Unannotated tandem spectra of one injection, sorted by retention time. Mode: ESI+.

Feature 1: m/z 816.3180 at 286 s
mz,intensity
742.2433,100
596.1862,62
272.1036,16
274.1194,13
256.1084,8
163.0391,8
742.3695,6
704.0430,4
529.8255,4

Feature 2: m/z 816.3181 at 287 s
mz,intensity
742.2451,100
596.1860,58
272.1023,16
274.1176,12
256.1077,6
163.0388,6
472.6895,5
112.9506,4
71.9880,4
122.0635,4

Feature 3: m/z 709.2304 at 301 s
mz,intensity
709.2281,100
238.1071,47
563.1722,22
239.1103,18
163.0390,13
164.0414,9
221.1001,8
220.0967,7
238.9032,6
164.0275,6

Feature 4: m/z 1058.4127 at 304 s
mz,intensity
438.2384,100
588.2701,54
421.2117,36
292.2003,33
912.3503,17
147.0439,17
442.2334,16
163.0386,16
208.0966,15
424.2221,13

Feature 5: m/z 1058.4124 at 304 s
mz,intensity
438.2378,100
588.2679,51
421.2101,27
292.2008,25
912.3604,18
147.0442,18
424.2223,16
208.0966,15
163.0387,13
247.1443,13

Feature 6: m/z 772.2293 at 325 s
mz,intensity
116.0529,100
472.1095,32
88.0219,11
236.8881,3
394.3546,3
121.8616,2
99.0668,2
78.0896,2
69.8863,2
76.8965,2

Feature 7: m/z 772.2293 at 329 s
mz,intensity
116.0529,100
163.0385,56
302.0873,32
88.0220,17
169.1960,6
390.7907,5
99.1200,5
113.0671,5

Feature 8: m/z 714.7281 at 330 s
mz,intensity
163.0387,100
714.7285,61
151.0389,46
225.1118,41
325.0912,31
164.0420,27
226.1151,24
641.6997,23
169.0491,20
327.0965,17

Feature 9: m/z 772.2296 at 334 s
mz,intensity
116.0530,100
163.0388,40
302.0872,26
325.0913,14
88.0220,11
85.0289,6
71.0497,4
129.0548,3

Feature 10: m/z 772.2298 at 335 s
mz,intensity
116.0529,100
163.0387,42
302.0874,28
325.0912,14
88.0219,11
85.0288,5
71.0497,4
129.0546,3

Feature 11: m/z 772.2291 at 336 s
mz,intensity
116.0530,100
163.0388,40
302.0875,28
325.0911,15
88.0219,9
85.0289,5
129.0545,3
71.0497,3

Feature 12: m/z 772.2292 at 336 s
mz,intensity
116.0530,100
163.0387,44
302.0875,28
325.0917,15
88.0219,11
85.0289,5
71.0498,4
181.0491,2
471.1487,2

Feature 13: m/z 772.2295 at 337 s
mz,intensity
116.0530,100
163.0386,39
302.0876,22
325.0912,15
88.0219,11
745.8168,6
273.0977,4
536.3660,4
351.8585,4
262.7930,4

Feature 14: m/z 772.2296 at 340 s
mz,intensity
116.0529,100
302.0876,32
163.0387,29
88.0220,11
745.7549,3
59.9910,3
85.0285,3
455.5384,3
71.0495,2
605.9408,2

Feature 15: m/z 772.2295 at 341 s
mz,intensity
116.0529,100
302.0870,27
163.0386,24
88.0221,8
85.0289,6
745.8521,3
325.0923,3
71.0496,2

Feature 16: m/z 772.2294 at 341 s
mz,intensity
116.0529,100
302.0873,30
163.0391,25
88.0219,12
745.8282,8
557.2587,6
82.8710,5
204.9945,5
681.0289,5
85.0289,5

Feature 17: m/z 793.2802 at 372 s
mz,intensity
323.1385,100
163.0391,29
647.2212,17
325.0919,13
337.6827,12
305.1282,11
745.6812,9
337.8138,7
712.4383,7
440.0772,6

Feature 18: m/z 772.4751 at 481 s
mz,intensity
277.1796,100
613.4460,76
184.0734,38
337.2740,25
137.0600,24
351.2153,18
249.1851,16
295.1904,14
631.4531,13
231.1746,7

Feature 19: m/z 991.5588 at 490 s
mz,intensity
945.5151,100
905.4854,85
991.5557,53
865.4539,52
681.3442,29
973.5455,21
863.4769,10
903.5000,10
347.0947,9
713.3321,7

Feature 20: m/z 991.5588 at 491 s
mz,intensity
945.5179,100
905.4858,61
865.4547,61
991.5519,54
973.5410,25
681.3405,20
917.5162,10
863.4757,9
587.2294,7
583.5939,7

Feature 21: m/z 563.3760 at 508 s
mz,intensity
177.0880,100
207.0987,87
253.1403,62
223.1297,47
283.1514,21
329.1915,13
193.1198,9
369.2220,5
131.1061,3
299.1820,3

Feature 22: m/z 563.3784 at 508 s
mz,intensity
177.0880,100
207.0986,77
253.1404,57
223.1293,42
283.1502,16
337.7377,13
329.1911,12
193.1205,11
304.9379,7
314.7383,7

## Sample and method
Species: Hemigraphis
Acquired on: Orbitrap Fusion
Setting: botanical garden, adult live plants
Material: flower
Dataset: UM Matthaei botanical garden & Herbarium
